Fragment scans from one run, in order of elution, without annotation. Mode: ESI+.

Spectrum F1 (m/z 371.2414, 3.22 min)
# Big peaks, above 20% of base peak
107.0847 / 116.0623 / 119.0862 / 133.0992 / 135.0802 / 137.0980 / 351.2098 / 369.2244
# Mid-size peaks, 5-20%
69.9477 / 122.1141 / 124.0466 / 165.0742 / 175.1112 / 213.1319 / 220.0546 / 239.0771 / 253.1055 / 273.1938

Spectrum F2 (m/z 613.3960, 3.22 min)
# Big peaks, above 20% of base peak
181.0499 / 267.1560 / 268.1554 / 369.2253
# Mid-size peaks, 5-20%
131.0416 / 161.0977 / 167.0756 / 182.0503 / 249.1053 / 307.0897 / 313.1093 / 351.2154 / 353.1848 / 367.1696 / 367.2046 / 370.2273 / 371.1407 / 372.1310

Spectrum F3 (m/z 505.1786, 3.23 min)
# Big peaks, above 20% of base peak
133.1029 / 137.0948 / 181.0507 / 191.1429 / 209.1513 / 267.1569
# Mid-size peaks, 5-20%
107.0864 / 109.0650 / 109.1033 / 137.0573 / 140.0452 / 165.1272 / 182.0541 / 261.1078 / 265.1147 / 267.1194 / 268.1622 / 273.0461

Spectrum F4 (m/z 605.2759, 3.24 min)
# Big peaks, above 20% of base peak
181.0502 / 185.0343 / 185.1145 / 249.1082 / 267.1559 / 267.1832 / 279.1371 / 307.1473 / 321.1672 / 335.1636 / 339.1756 / 363.1788 / 365.1487 / 428.1496 / 441.1517 / 442.1591 / 443.1653 / 603.2076

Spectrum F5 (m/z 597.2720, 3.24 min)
# Big peaks, above 20% of base peak
107.0521 / 151.0722 / 153.0517 / 167.0700 / 175.0752 / 181.0497 / 187.0767 / 221.0813 / 233.0832 / 267.1550 / 351.1775 / 353.1923 / 417.1508
# Mid-size peaks, 5-20%
104.9878 / 191.0598 / 263.0952 / 335.1616 / 339.1153

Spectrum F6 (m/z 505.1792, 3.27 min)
# Big peaks, above 20% of base peak
107.0855 / 109.1009 / 133.1004 / 135.1165 / 137.0968 / 151.1130 / 175.1484 / 176.1536 / 193.1593 / 194.1612 / 211.1699 / 212.1729 / 267.1556
# Mid-size peaks, 5-20%
105.0723 / 110.1026 / 119.0847 / 123.0794 / 151.1502

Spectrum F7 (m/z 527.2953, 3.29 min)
# Big peaks, above 20% of base peak
120.0878 / 137.0598 / 151.0405 / 167.0681 / 181.0488 / 181.0795 / 182.0506 / 267.1547 / 268.1581 / 363.1415 / 365.1368 / 365.1926 / 395.2020
# Mid-size peaks, 5-20%
171.1110 / 177.0937 / 281.1367 / 325.0928 / 367.1716

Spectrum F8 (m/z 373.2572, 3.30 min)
# Big peaks, above 20% of base peak
105.0704 / 107.0833 / 109.1006 / 115.0541 / 119.0866 / 121.0988 / 122.0719 / 133.1009 / 135.0809 / 135.1188 / 137.0975 / 149.1325 / 175.1450 / 191.1433 / 193.1550
# Mid-size peaks, 5-20%
91.0530 / 121.0639 / 165.1193

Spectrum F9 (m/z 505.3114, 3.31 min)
# Big peaks, above 20% of base peak
95.0858 / 107.0855 / 109.1013 / 110.1072 / 121.1023 / 123.1166 / 133.0992 / 135.1163 / 137.0951 / 139.1112 / 149.1316 / 151.1098 / 151.1498 / 175.1472 / 193.1573 / 211.1694 / 267.1533
# Mid-size peaks, 5-20%
151.0414

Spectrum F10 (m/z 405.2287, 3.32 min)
# Big peaks, above 20% of base peak
123.0424 / 152.0474 / 167.0692
# Mid-size peaks, 5-20%
115.0511 / 119.0657 / 121.0616 / 124.0621 / 131.0473 / 133.0593 / 137.1154 / 144.0642 / 168.0724 / 177.0985 / 181.0462 / 187.0760 / 208.0947 / 217.0853 / 301.0999

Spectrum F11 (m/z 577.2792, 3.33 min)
# Big peaks, above 20% of base peak
167.0708 / 173.0616 / 175.0702 / 190.0625 / 243.0314 / 246.1544 / 251.0361 / 261.0445 / 265.1476 / 267.1557 / 285.1428 / 291.1228 / 293.1411 / 299.0550 / 307.1502 / 309.1616 / 335.1815 / 351.1211

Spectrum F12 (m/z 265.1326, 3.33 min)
# Big peaks, above 20% of base peak
91.0560 / 102.0467 / 115.0540 / 116.0599 / 117.0689 / 128.0611 / 130.0421 / 145.0650 / 147.0432 / 155.0633 / 156.0589 / 157.0275 / 158.0746 / 171.1016 / 173.0611 / 190.0615 / 217.0865 / 227.1262

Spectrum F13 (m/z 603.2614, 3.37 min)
# Big peaks, above 20% of base peak
181.0506 / 185.0411 / 307.1520 / 309.0889 / 331.1185 / 440.1410 / 441.1508
# Mid-size peaks, 5-20%
110.9760 / 165.0546 / 173.0598 / 197.0825 / 205.0909 / 287.0852 / 309.1702 / 363.1543 / 381.1797 / 425.1205 / 442.1578

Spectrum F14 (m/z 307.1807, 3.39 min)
# Big peaks, above 20% of base peak
91.0574 / 97.0662 / 97.9676 / 116.1480 / 141.0576 / 142.9962 / 151.0753 / 163.1015 / 168.1042 / 171.0588 / 175.1165 / 181.9742 / 191.0660 / 193.1137 / 243.1592 / 249.1492 / 289.1407 / 291.1584

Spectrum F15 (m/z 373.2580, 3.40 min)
# Big peaks, above 20% of base peak
95.0851 / 107.0856 / 109.0652 / 109.1013 / 119.0844 / 121.1012 / 123.0787 / 135.1162 / 137.0959 / 151.1112 / 175.1487 / 193.1578 / 211.1690
# Mid-size peaks, 5-20%
91.0538 / 105.0689 / 133.1018 / 151.1482 / 194.1633

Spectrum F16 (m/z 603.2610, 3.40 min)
# Big peaks, above 20% of base peak
147.0768 / 150.1361 / 151.0390 / 165.0514 / 167.0719 / 181.0497 / 185.0408 / 185.0829 / 265.1423 / 291.1221 / 305.1415 / 307.1529 / 321.1166 / 339.1032 / 395.1932 / 440.1503 / 441.1490 / 442.1452

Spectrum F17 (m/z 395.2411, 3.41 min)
# Big peaks, above 20% of base peak
109.0297 / 131.0371 / 135.0787 / 143.0857 / 151.0791 / 151.1148 / 152.0427 / 159.0836 / 173.0962 / 211.0600 / 211.1178 / 216.0728 / 221.7896 / 259.0611 / 314.1892 / 337.1700 / 393.1861 / 393.2250

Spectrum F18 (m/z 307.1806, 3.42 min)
# Big peaks, above 20% of base peak
107.0866 / 109.0650 / 117.0929 / 149.0562 / 150.0966 / 153.0742 / 155.0785 / 162.0645 / 167.0771 / 168.0269 / 169.0725 / 181.0179 / 182.0762 / 212.9855 / 233.0523 / 248.1600 / 271.0551 / 289.1433

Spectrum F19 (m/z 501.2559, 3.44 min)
# Big peaks, above 20% of base peak
103.0671 / 119.0513 / 181.0473 / 181.0901 / 193.1553 / 207.8855 / 261.0815 / 263.0899 / 265.1354 / 265.2104 / 279.0758 / 282.0602 / 291.1251 / 309.1656 / 311.1499 / 358.1107 / 447.2728 / 499.2815

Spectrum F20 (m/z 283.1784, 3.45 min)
# Big peaks, above 20% of base peak
103.0521 / 105.0712 / 107.0487 / 116.0632 / 131.0493 / 132.0553 / 133.0646 / 146.0703
# Mid-size peaks, 5-20%
145.0619 / 149.0611 / 151.0390 / 152.1408 / 159.1186 / 161.0943 / 187.1101 / 188.1145 / 245.0744 / 281.1750

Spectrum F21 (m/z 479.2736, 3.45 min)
# Big peaks, above 20% of base peak
107.0493 / 133.0645 / 187.1106 / 291.1186
# Mid-size peaks, 5-20%
108.0516 / 121.0644 / 137.0596 / 145.0643 / 147.0832 / 161.0970 / 173.0612 / 173.0964 / 189.0872 / 281.1528 / 285.1151 / 292.1309 / 293.1363
# Small peaks, below 5%
265.1413

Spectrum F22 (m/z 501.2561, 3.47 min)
# Big peaks, above 20% of base peak
45.0516 / 107.0866 / 118.1042 / 137.0945 / 147.0431 / 163.1100 / 167.0723 / 174.1573 / 181.0462 / 263.0837 / 277.1239 / 311.1380 / 317.1283 / 337.1562 / 481.2707 / 484.2115 / 499.2385 / 499.2753

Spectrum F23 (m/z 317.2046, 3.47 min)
# Big peaks, above 20% of base peak
107.0493 / 108.0527
# Mid-size peaks, 5-20%
88.9895 / 95.0878 / 103.0529 / 105.0695 / 111.0447 / 115.0512 / 121.0660 / 126.0725 / 133.0672 / 145.0663 / 146.0728 / 147.0773 / 165.0185 / 173.0961 / 187.1142 / 209.1719

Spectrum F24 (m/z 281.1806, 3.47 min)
# Big peaks, above 20% of base peak
103.0542 / 105.0699 / 107.0490 / 161.0981
# Mid-size peaks, 5-20%
109.9077 / 117.0699 / 128.0637 / 129.0664 / 130.0147 / 130.0714 / 131.0535 / 133.0620 / 145.0608 / 155.0636 / 160.0632 / 173.0997 / 177.0771 / 263.1834

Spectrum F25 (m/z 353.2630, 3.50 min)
# Big peaks, above 20% of base peak
151.0731 / 223.1323 / 351.1786 / 351.2137
# Mid-size peaks, 5-20%
97.0681 / 142.0844 / 145.0997 / 165.0347 / 181.0926 / 193.1220 / 195.0800 / 211.0644 / 229.1134 / 253.1704 / 280.1761 / 293.1716 / 307.1930 / 335.2148

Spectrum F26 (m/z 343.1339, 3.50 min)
# Big peaks, above 20% of base peak
105.0313 / 110.0325 / 137.0252 / 140.0486 / 181.0498 / 182.0504
# Mid-size peaks, 5-20%
91.0535 / 99.9794 / 107.0508 / 119.0830 / 123.0475 / 145.1035 / 153.0535 / 166.0452 / 173.1012 / 179.1071 / 225.0411 / 248.0173

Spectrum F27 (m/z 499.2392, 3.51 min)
# Big peaks, above 20% of base peak
106.0355 / 146.9924 / 151.0391 / 152.0443 / 161.1061 / 182.0552 / 203.1503 / 237.1071 / 241.1199 / 267.1230 / 267.1567 / 279.1172 / 297.0779 / 323.1389 / 335.1820 / 337.1122 / 429.2575 / 497.2225

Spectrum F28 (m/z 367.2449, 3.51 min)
# Big peaks, above 20% of base peak
107.0845 / 109.0607 / 119.0917 / 137.0919 / 149.1029 / 153.0544 / 153.1307 / 176.1046 / 190.0970 / 206.1229 / 207.1023 / 249.1411 / 271.0941 / 293.1374 / 331.1851 / 349.1995 / 351.2030 / 365.2000

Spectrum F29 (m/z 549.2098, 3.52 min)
# Big peaks, above 20% of base peak
107.0803 / 131.0871 / 145.1005 / 176.0755 / 181.0494 / 208.1119 / 221.1206 / 234.1189 / 261.1122 / 277.1057 / 291.1169 / 307.1515 / 325.2215 / 349.1644 / 351.1721 / 363.1753 / 381.2290 / 476.2594

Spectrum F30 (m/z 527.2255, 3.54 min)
# Big peaks, above 20% of base peak
153.0548 / 181.0500
# Mid-size peaks, 5-20%
125.0600 / 140.0452 / 154.0611 / 155.0682 / 182.0527 / 185.0798
# Small peaks, below 5%
199.0592

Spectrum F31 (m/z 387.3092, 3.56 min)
# Big peaks, above 20% of base peak
178.1199 / 205.1313
# Mid-size peaks, 5-20%
206.1346
# Small peaks, below 5%
207.0962

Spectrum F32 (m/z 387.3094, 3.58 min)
# Big peaks, above 20% of base peak
178.1196 / 205.1313
# Mid-size peaks, 5-20%
206.1337

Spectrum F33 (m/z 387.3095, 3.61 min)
# Big peaks, above 20% of base peak
178.1208 / 205.1307
# Mid-size peaks, 5-20%
179.1232 / 206.1334
# Small peaks, below 5%
138.1021

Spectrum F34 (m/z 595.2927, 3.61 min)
# Big peaks, above 20% of base peak
139.0397 / 151.0382 / 152.0433 / 265.1412
# Mid-size peaks, 5-20%
119.0505 / 123.0439 / 147.0427 / 161.0928 / 165.0568 / 169.0555 / 181.0537 / 207.0681 / 266.1441 / 295.0830 / 321.1672 / 335.1924 / 351.2106 / 593.3218

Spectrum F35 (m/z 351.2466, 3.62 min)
# Big peaks, above 20% of base peak
80.9986 / 111.0510 / 120.0900 / 136.0743 / 205.1179 / 229.1289 / 235.0939 / 258.1146 / 263.1773 / 293.1343 / 299.1674 / 331.1550 / 333.2019 / 334.2079 / 335.1832 / 335.2749 / 349.1619 / 349.1983

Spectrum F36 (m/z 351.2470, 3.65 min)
# Big peaks, above 20% of base peak
163.0676 / 234.7889 / 235.0947 / 236.0959 / 277.1135 / 293.1376 / 349.1642 / 349.2022
# Mid-size peaks, 5-20%
108.0808 / 143.0176 / 144.0883 / 149.1218 / 191.1039 / 193.0799 / 201.0641 / 253.1041 / 279.1288 / 334.2153

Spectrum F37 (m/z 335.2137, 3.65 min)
# Big peaks, above 20% of base peak
92.9438 / 95.0840 / 106.0397 / 117.0649 / 130.0669 / 143.0176 / 143.0437 / 146.0730 / 154.0994 / 173.0804 / 191.0743 / 191.1403 / 193.1055 / 221.0794 / 226.0387 / 243.1065 / 249.1116 / 333.1587

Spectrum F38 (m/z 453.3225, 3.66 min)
# Big peaks, above 20% of base peak
93.0723 / 109.0588 / 137.0456 / 146.0633 / 151.0414 / 165.0731 / 172.9889 / 181.0542 / 182.1513 / 225.1516 / 236.1284 / 245.1385 / 277.0463 / 333.2317 / 394.2256 / 395.1836 / 435.2747 / 451.2581

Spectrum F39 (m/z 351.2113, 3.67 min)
# Big peaks, above 20% of base peak
235.0929 / 351.2136
# Mid-size peaks, 5-20%
92.0602 / 131.0845 / 145.1851 / 153.0595 / 155.0636 / 164.1215 / 174.0104 / 225.0907 / 236.0981 / 260.2063 / 277.1068 / 333.1591 / 333.2016 / 334.2125 / 335.2130 / 349.1938

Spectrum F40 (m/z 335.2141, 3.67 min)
# Big peaks, above 20% of base peak
112.9873 / 125.0631 / 129.0687 / 134.0959 / 137.0619 / 145.0623 / 157.0584 / 213.0609 / 219.0587 / 221.0776 / 222.1273 / 239.0926 / 242.2020 / 246.1452 / 276.2029 / 317.1747 / 319.0260 / 333.1901

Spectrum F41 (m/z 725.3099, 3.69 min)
# Big peaks, above 20% of base peak
109.0651 / 131.0878 / 167.0936 / 177.0902 / 181.0488 / 209.1294 / 211.1514 / 213.1279 / 245.1353 / 263.1646 / 307.1702 / 351.2113 / 361.2254 / 362.1989 / 381.1850 / 383.1495 / 399.1637 / 457.2610

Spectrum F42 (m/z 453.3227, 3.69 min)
# Big peaks, above 20% of base peak
451.2648
# Mid-size peaks, 5-20%
119.0482 / 127.1108 / 147.0481 / 187.1123 / 203.1280 / 223.0903 / 245.1225 / 277.1382 / 295.1439 / 335.1814 / 337.1569 / 363.1719 / 393.2260 / 433.2530 / 434.2310 / 434.2699 / 435.2569

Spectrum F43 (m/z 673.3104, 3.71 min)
# Big peaks, above 20% of base peak
181.0500 / 182.0541
# Mid-size peaks, 5-20%
140.0465 / 151.0399 / 325.0917
# Small peaks, below 5%
155.0693

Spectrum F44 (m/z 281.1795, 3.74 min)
# Big peaks, above 20% of base peak
105.0687 / 107.0487 / 133.0657 / 145.0643
# Mid-size peaks, 5-20%
103.0560 / 108.0514 / 115.0518 / 119.0839 / 129.0664 / 131.0486 / 132.0636 / 147.0820 / 151.0771 / 155.0562 / 170.0980 / 173.0936 / 181.0473 / 187.1089

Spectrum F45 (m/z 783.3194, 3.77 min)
# Big peaks, above 20% of base peak
105.0707 / 131.0844 / 133.0624 / 141.0885 / 147.0883 / 151.0389 / 161.0954 / 166.1018 / 167.0385 / 181.0507 / 355.2290 / 365.1135 / 367.2056 / 383.2192 / 421.2146 / 433.2165 / 453.2827 / 519.1482

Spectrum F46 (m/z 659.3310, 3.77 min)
# Big peaks, above 20% of base peak
181.0498
# Mid-size peaks, 5-20%
107.0505 / 117.0692 / 133.0657 / 140.0449 / 153.0501 / 167.0808 / 168.0900 / 182.0513 / 199.0577 / 232.1001 / 258.1976 / 293.1377 / 325.0984 / 329.2037 / 335.1438 / 343.1048 / 351.1761

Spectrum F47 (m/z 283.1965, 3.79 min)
# Big peaks, above 20% of base peak
107.0492 / 133.0641
# Mid-size peaks, 5-20%
61.9574 / 81.0684 / 81.0970 / 81.8851 / 92.0621 / 105.0704 / 107.0249 / 108.0512 / 115.0580 / 121.0638 / 123.0565 / 131.0485 / 141.0689 / 147.0822 / 151.0439 / 173.0465

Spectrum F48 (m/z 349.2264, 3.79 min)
# Big peaks, above 20% of base peak
78.9429 / 107.0858 / 117.0693 / 129.0635 / 131.0849 / 147.0866 / 168.0888 / 171.0719 / 177.0884 / 193.0973 / 207.0965 / 220.1314 / 246.1879 / 331.1903 / 332.2178 / 333.2076 / 347.1454 / 347.1840

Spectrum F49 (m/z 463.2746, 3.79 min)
# Big peaks, above 20% of base peak
107.0485 / 131.0474 / 133.0631 / 145.0629 / 147.0801 / 157.0655 / 173.0598 / 187.1080 / 251.0867 / 461.2637
# Mid-size peaks, 5-20%
121.0634 / 123.0455 / 137.0620 / 143.0835 / 169.0829 / 189.0894 / 189.1237 / 279.1623

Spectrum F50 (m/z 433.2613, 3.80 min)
# Big peaks, above 20% of base peak
107.0493 / 131.0486 / 133.0612 / 145.0666 / 157.0668 / 173.0606 / 173.0955 / 187.1101 / 203.0698 / 225.1110 / 307.1681 / 361.1819
# Mid-size peaks, 5-20%
108.0506 / 115.0540 / 117.0704 / 121.0647 / 149.0614 / 349.1805

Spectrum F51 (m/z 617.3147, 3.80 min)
# Big peaks, above 20% of base peak
615.2422
# Mid-size peaks, 5-20%
103.0489 / 105.0687 / 147.0853 / 168.0836 / 181.0447 / 181.1034 / 191.1403 / 194.0850 / 201.1311 / 207.1006 / 221.1306 / 253.2053 / 335.0907 / 349.1656 / 391.2100 / 437.2115 / 561.2133

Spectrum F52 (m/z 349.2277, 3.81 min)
# Big peaks, above 20% of base peak
96.0891 / 113.8407 / 131.0211 / 131.0507 / 146.0706 / 153.0881 / 167.1053 / 178.0815 / 179.0833 / 193.0957 / 199.1092 / 221.1267 / 241.0954 / 260.0798 / 275.2124 / 278.0866 / 347.1830 / 347.2223

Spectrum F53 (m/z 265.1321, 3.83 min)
# Big peaks, above 20% of base peak
91.0515 / 115.0539 / 128.0625 / 147.0427 / 156.0570 / 173.0604 / 190.0630 / 217.0836
# Mid-size peaks, 5-20%
102.0429 / 127.0516 / 130.0424 / 145.0632 / 158.0406 / 159.0433 / 160.0480 / 175.0407 / 191.0648 / 205.0891

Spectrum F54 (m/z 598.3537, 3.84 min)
# Big peaks, above 20% of base peak
184.0726 / 595.3436
# Mid-size peaks, 5-20%
124.9991 / 167.0723 / 177.0929 / 178.0920 / 181.0556 / 208.1033 / 316.1271 / 339.1211 / 437.2433 / 481.2755 / 596.3450
# Small peaks, below 5%
115.0511 / 209.0769 / 298.0778 / 337.2063 / 469.2940

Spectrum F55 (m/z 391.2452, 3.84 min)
# Big peaks, above 20% of base peak
92.0868 / 98.9858 / 132.9538 / 133.1042 / 135.1063 / 148.0753 / 165.0902 / 179.1018 / 189.1284 / 246.1513 / 251.0627 / 274.0948 / 287.1321 / 326.1115 / 333.1646 / 373.1954 / 389.1900 / 389.2450

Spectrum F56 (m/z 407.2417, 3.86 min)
# Big peaks, above 20% of base peak
179.1046 / 233.1117 / 251.1262 / 265.1427 / 291.1548 / 293.1325 / 351.2151 / 389.1925 / 405.1905
# Mid-size peaks, 5-20%
81.1059 / 99.0432 / 135.0902 / 191.1096 / 199.1064 / 203.0002 / 212.1041 / 235.1120 / 283.1666

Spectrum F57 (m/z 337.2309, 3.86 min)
# Big peaks, above 20% of base peak
93.9318 / 111.0196 / 115.0576 / 141.0269 / 146.1011 / 153.9933 / 155.1131 / 167.1036 / 178.0815 / 182.1083 / 197.1052 / 211.0538 / 250.1799 / 273.1807 / 286.8695 / 291.1154 / 320.2241 / 335.1824

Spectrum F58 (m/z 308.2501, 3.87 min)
# Big peaks, above 20% of base peak
94.0651 / 122.0602 / 123.0664 / 136.0757 / 179.1298 / 192.1375 / 262.2168 / 290.2108
# Mid-size peaks, 5-20%
105.0684 / 134.0596 / 135.0655 / 137.0834 / 145.0999 / 148.0784 / 149.0908 / 206.1539 / 218.1514 / 291.2132

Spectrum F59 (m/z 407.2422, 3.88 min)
# Big peaks, above 20% of base peak
141.0931 / 154.0526 / 192.1065 / 197.0550 / 203.1420 / 209.0359 / 233.1176 / 235.0877 / 247.0727 / 251.1233 / 253.0599 / 265.1381 / 273.1526 / 291.1582 / 293.1377 / 389.1936 / 405.1849 / 405.2280

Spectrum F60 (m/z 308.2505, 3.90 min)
# Big peaks, above 20% of base peak
122.0602 / 123.0696 / 136.0743 / 179.1310 / 192.1384 / 262.2197 / 290.2104
# Mid-size peaks, 5-20%
53.0490 / 94.0656 / 118.0655 / 148.0775 / 150.0865 / 163.0814 / 204.1411 / 234.1833 / 272.2058 / 291.2112 / 292.2198

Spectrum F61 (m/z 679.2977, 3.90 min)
# Big peaks, above 20% of base peak
123.0427 / 129.0726 / 161.0956 / 167.1133 / 181.0573 / 193.1205 / 245.1488 / 279.1436 / 297.1830 / 313.1084 / 335.1835 / 337.1864 / 351.2117 / 365.1941 / 366.1777 / 393.2258 / 407.2150 / 677.3440

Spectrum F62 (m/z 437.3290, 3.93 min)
# Big peaks, above 20% of base peak
235.0856 / 289.1711 / 417.2090 / 435.2359 / 437.3345
# Mid-size peaks, 5-20%
94.9987 / 107.0887 / 145.0964 / 147.1034 / 181.0605 / 186.0799 / 250.1028 / 263.2030 / 296.1550 / 335.1489 / 337.1599 / 379.2148 / 419.2773

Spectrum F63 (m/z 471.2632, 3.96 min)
# Big peaks, above 20% of base peak
151.0778 / 155.0848 / 161.0967 / 177.0162 / 225.0789 / 249.1175 / 469.2021 / 469.2746
# Mid-size peaks, 5-20%
86.9175 / 160.1208 / 164.0372 / 201.1004 / 201.1274 / 211.0625 / 247.0597 / 265.1095 / 283.0925 / 397.2947

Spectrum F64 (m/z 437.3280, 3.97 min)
# Big peaks, above 20% of base peak
199.1090 / 419.2881 / 435.2386
# Mid-size peaks, 5-20%
121.0997 / 147.0502 / 151.0706 / 165.0883 / 167.0692 / 177.0936 / 223.0958 / 228.1241 / 317.1709 / 319.9855 / 377.2775 / 395.0904 / 405.2178 / 418.2708 / 421.2490

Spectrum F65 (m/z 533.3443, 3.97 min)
# Big peaks, above 20% of base peak
119.0504 / 137.0585 / 157.0857 / 188.0625 / 191.1030 / 195.0695 / 196.1180 / 206.1115 / 261.1422 / 279.1634 / 335.1459 / 351.2148 / 388.2374 / 471.2415 / 475.2331 / 507.2693 / 515.2932 / 531.2897

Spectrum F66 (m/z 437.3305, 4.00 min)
# Big peaks, above 20% of base peak
209.0762 / 435.2351
# Mid-size peaks, 5-20%
99.0471 / 117.0756 / 121.0681 / 151.0707 / 162.0998 / 162.1252 / 186.0608 / 197.1470 / 211.0667 / 279.1627 / 304.0781 / 353.1854 / 417.2242 / 419.2728 / 420.2809 / 435.1570

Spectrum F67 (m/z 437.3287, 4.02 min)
# Big peaks, above 20% of base peak
419.2711 / 435.2395
# Mid-size peaks, 5-20%
123.0454 / 149.0562 / 155.1035 / 157.0845 / 187.1474 / 207.1349 / 223.0974 / 247.1475 / 263.1260 / 265.1411 / 279.1599 / 377.1933 / 403.2160 / 417.2628 / 418.2409 / 434.2195

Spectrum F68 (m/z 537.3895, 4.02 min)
# Big peaks, above 20% of base peak
251.1265 / 351.2138 / 519.3339 / 520.3322 / 535.3155
# Mid-size peaks, 5-20%
105.0724 / 177.0586 / 267.0756 / 295.1508 / 307.1533 / 307.1791 / 323.1359 / 363.2529 / 397.1803 / 413.2675 / 420.2335 / 421.2127 / 519.2919

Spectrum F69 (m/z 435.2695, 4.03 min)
# Big peaks, above 20% of base peak
95.0917 / 99.1006 / 109.1023 / 125.0571 / 149.0440 / 166.0761 / 181.0443 / 182.0573 / 191.0660 / 235.0997 / 243.0878 / 251.1621 / 317.1356 / 377.2299 / 417.2286 / 419.2313 / 419.2790 / 433.2469

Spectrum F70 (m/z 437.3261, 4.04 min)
# Big peaks, above 20% of base peak
417.2553 / 419.2823 / 435.2354
# Mid-size peaks, 5-20%
109.0649 / 109.1031 / 119.0919 / 142.1507 / 161.0937 / 163.1013 / 174.1036 / 182.0518 / 213.1420 / 217.1388 / 305.1747 / 377.1972 / 377.2317 / 420.2716 / 434.2225

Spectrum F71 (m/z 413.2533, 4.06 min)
# Big peaks, above 20% of base peak
117.8880 / 123.8892 / 139.0570 / 151.0778 / 153.0896 / 157.0157 / 163.0453 / 167.0706 / 170.0898 / 171.1111 / 173.0592 / 175.9883 / 181.0542 / 192.0344 / 196.1304 / 219.0759 / 233.1141 / 411.2233

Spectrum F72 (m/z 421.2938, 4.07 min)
# Big peaks, above 20% of base peak
109.1022 / 130.0734 / 153.0871 / 205.0762 / 219.1388 / 419.2385
# Mid-size peaks, 5-20%
103.9003 / 105.0690 / 123.0815 / 163.0809 / 163.1146 / 191.0712 / 197.0881 / 209.0756 / 227.1488 / 276.2288 / 318.1274 / 351.2091

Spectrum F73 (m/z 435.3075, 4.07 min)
# Big peaks, above 20% of base peak
93.0740 / 96.9936 / 153.0739 / 178.0939 / 207.1374 / 234.1095 / 239.1299 / 251.1659 / 253.1067 / 291.1937 / 307.1925 / 335.1814 / 349.2383 / 361.1822 / 415.2152 / 417.2571 / 419.2666 / 433.2523

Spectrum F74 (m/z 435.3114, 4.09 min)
# Big peaks, above 20% of base peak
105.0325 / 145.1083 / 165.0515 / 223.7720 / 228.0851 / 239.1262 / 307.1859 / 321.2031 / 323.1571 / 333.2132 / 335.1820 / 375.2112 / 377.2319 / 417.2542 / 419.2762 / 420.2765 / 433.2295 / 433.2532

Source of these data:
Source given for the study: LapTop
Acquired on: maXis
Study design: 47 runs from 96-well plate positions, measured on a maXis instrument.
Study: LapTop v2
